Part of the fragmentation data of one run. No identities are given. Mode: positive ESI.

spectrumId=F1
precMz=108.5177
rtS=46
77.0027, 5
78.0017, 7
79.0165, 4
82.0257, 4
86.0070, 13
87.0045, 100
89.9621, 6
90.9480, 99
91.9484, 4
93.0209, 5
95.0121, 17
95.8724, 6
95.9887, 6
96.0104, 61
96.9029, 5
98.0148, 23
99.0135, 13
99.0601, 5
99.9451, 4
104.0139, 5
105.0130, 12
106.0150, 5
END

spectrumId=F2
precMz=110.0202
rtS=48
74.9787, 21
86.5053, 34
87.5066, 36
88.6241, 15
89.5049, 40
96.0106, 12
96.5099, 18
97.0262, 32
97.5144, 33
98.5121, 100
98.7333, 8
99.5270, 39
100.8442, 11
101.1639, 8
103.4015, 7
107.5170, 38
END

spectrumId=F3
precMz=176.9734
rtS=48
97.0673, 31
128.9473, 29
135.9510, 43
141.0921, 30
141.9591, 24
146.9597, 19
157.9994, 17
159.1008, 31
159.9677, 71
176.9727, 100
END

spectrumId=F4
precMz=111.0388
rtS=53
78.0387, 36
87.0014, 69
95.9891, 99
99.0148, 100
END

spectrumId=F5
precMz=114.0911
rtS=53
83.0406, 25
85.1901, 4
114.0930, 100
END

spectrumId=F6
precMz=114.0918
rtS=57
113.0614, 34
114.0676, 23
114.0918, 100
114.4034, 17
END

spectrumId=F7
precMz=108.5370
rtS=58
87.0015, 36
96.0924, 19
97.5143, 70
98.5128, 100
98.7095, 5
103.2358, 15
END

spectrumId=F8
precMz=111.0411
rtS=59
87.0052, 87
88.0224, 100
99.0111, 84
END

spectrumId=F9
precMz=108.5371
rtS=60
86.5052, 20
87.0052, 15
97.5143, 31
98.5121, 100
98.6838, 11
101.1758, 10
END

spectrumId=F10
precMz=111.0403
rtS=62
90.5242, 33
97.0320, 57
98.5134, 56
99.5289, 47
111.0433, 100
END

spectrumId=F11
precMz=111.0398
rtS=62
87.0052, 35
98.5131, 100
99.5308, 53
104.7724, 17
107.5148, 30
109.5235, 25
END

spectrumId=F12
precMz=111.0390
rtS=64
79.0200, 100
88.0206, 47
91.0281, 40
94.0302, 41
96.0071, 53
97.9880, 29
99.0120, 47
111.0402, 44
END

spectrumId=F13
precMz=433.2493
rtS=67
167.0690, 22
205.0128, 25
205.0925, 19
228.1213, 100
228.1519, 51
229.1198, 22
229.1559, 24
243.0157, 25
303.1433, 33
358.8192, 23
360.0214, 14
371.8938, 19
431.2335, 16
END

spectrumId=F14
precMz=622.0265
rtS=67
243.9401, 27
247.9274, 21
253.9579, 26
268.0330, 25
305.0638, 31
351.9611, 24
444.3228, 20
539.9988, 26
549.9252, 23
563.0040, 29
620.1187, 22
622.0280, 100
END

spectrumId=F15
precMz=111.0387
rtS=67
98.5102, 100
END

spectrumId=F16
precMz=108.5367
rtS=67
86.9996, 45
97.5124, 70
98.5095, 100
98.9783, 11
END

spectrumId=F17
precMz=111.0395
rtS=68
87.0033, 100
88.0224, 25
96.0125, 86
97.0183, 78
99.0100, 85
99.0258, 83
99.9697, 25
107.9688, 54
107.9915, 68
111.0425, 68
END

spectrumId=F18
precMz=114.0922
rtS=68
99.5289, 35
114.0925, 100
END

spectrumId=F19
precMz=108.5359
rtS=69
77.2732, 4
98.5119, 100
106.5174, 40
END

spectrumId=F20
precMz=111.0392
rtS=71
77.9967, 31
79.6522, 11
87.0052, 43
90.5243, 24
90.9845, 20
95.6506, 11
98.4826, 28
98.5128, 100
99.5308, 34
END

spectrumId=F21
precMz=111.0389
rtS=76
87.0033, 53
96.0108, 68
97.0291, 57
97.0926, 15
98.9624, 28
99.0145, 100
105.0147, 45
105.0656, 31
108.0183, 50
111.0391, 49
END

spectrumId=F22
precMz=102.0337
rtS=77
79.0182, 17
88.0242, 100
END

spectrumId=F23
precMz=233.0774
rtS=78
84.9628, 47
149.9363, 15
154.9382, 39
188.8853, 15
188.9044, 29
190.0455, 21
198.0844, 38
233.0737, 100
END

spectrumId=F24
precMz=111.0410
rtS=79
77.9984, 51
87.0043, 100
88.0206, 58
89.0062, 53
99.0127, 67
108.0183, 16
END

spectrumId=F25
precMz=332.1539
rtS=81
95.9405, 24
118.9642, 32
121.1401, 38
149.0583, 100
149.8853, 14
244.8912, 18
291.1095, 10
315.1140, 38
END

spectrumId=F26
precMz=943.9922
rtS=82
135.0808, 10
209.0689, 7
228.9695, 7
249.0619, 9
293.7849, 2
328.8934, 7
381.6874, 9
389.9641, 7
527.5571, 7
574.7819, 1
621.0994, 8
663.0238, 5
686.9670, 7
723.0952, 7
723.7582, 7
728.0162, 4
728.9015, 7
746.8835, 6
782.6981, 5
818.6403, 5
834.8506, 4
846.9275, 4
857.4313, 3
863.6829, 5
883.6608, 9
895.0136, 7
912.8663, 5
921.7230, 6
927.1870, 4
937.8835, 6
942.1012, 2
943.9968, 100
END

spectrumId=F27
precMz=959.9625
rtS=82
368.2151, 10
450.7447, 16
467.2133, 15
571.4695, 23
609.0010, 28
679.8058, 18
679.8420, 21
742.7656, 14
745.8353, 19
770.1407, 21
778.1553, 20
853.1291, 26
885.8368, 21
957.9603, 33
958.0002, 36
959.9712, 100
END

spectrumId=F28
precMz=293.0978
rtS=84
107.0742, 34
114.0485, 43
120.0812, 51
132.0702, 42
160.0625, 100
183.9914, 34
232.9240, 20
233.0453, 30
247.0955, 41
259.0776, 41
290.8280, 28
END

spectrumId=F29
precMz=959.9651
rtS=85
80.9508, 49
175.0348, 54
353.7723, 5
413.0022, 41
527.8950, 30
558.6964, 29
602.2058, 10
622.0411, 40
627.9850, 46
635.0439, 27
636.0563, 20
716.7797, 26
725.7651, 18
730.9208, 22
775.0806, 13
851.1501, 32
862.9176, 12
864.9159, 25
909.8715, 26
921.9824, 26
957.9927, 31
959.9670, 100
END

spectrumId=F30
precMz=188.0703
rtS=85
118.0660, 62
123.9436, 34
135.0392, 37
144.0748, 43
146.0586, 30
170.0526, 36
171.1015, 42
188.0683, 100
END

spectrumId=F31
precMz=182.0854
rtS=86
97.9697, 82
113.9643, 25
113.9805, 58
123.0444, 43
123.0819, 26
130.9721, 33
141.9557, 41
141.9802, 36
155.0724, 40
156.1431, 26
158.9853, 35
159.9694, 100
160.0031, 46
163.0769, 49
170.0681, 36
177.9734, 40
END

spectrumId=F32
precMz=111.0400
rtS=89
87.0048, 100
99.0148, 100
END

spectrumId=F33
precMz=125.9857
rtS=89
125.0149, 57
125.0405, 39
125.0682, 61
125.0927, 100
END

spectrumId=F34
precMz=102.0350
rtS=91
94.2365, 31
97.0288, 74
99.5280, 100
END

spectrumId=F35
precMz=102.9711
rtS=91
88.0251, 63
97.0311, 100
END

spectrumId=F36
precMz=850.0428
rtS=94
107.9667, 23
263.0863, 18
284.9993, 27
285.1772, 27
441.9920, 17
446.0930, 21
452.9251, 37
471.0196, 13
471.9606, 17
498.9389, 47
505.0052, 22
543.9583, 27
558.9125, 30
572.8200, 20
596.7787, 15
625.0046, 20
636.2168, 19
655.9583, 33
658.7514, 23
659.9868, 29
695.8742, 27
695.9844, 21
702.2867, 23
704.7016, 19
705.0764, 20
706.8617, 14
733.7776, 14
807.9952, 100
808.0611, 27
808.9921, 26
809.0504, 38
810.0005, 12
812.6789, 25
838.9683, 16
847.9923, 31
850.0475, 21
END

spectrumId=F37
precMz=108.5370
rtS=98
97.5162, 26
98.5125, 100
100.3277, 13
END

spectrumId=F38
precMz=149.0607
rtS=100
104.0108, 49
107.0515, 50
113.9678, 63
122.0212, 40
130.0138, 59
132.0048, 30
149.0606, 100
END

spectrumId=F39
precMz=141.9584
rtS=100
100.0631, 100
123.0798, 78
125.0949, 88
END

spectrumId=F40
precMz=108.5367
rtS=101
87.0016, 100
90.9465, 71
99.0119, 63
END

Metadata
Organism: Homo sapiens
MS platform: maXis
Method: C18 positive ESI, maXis Q-TOF
Clinical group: healthy
Treatment: common beauty products applied
Material: skin swab, Face
Time: week 6.5
Dataset: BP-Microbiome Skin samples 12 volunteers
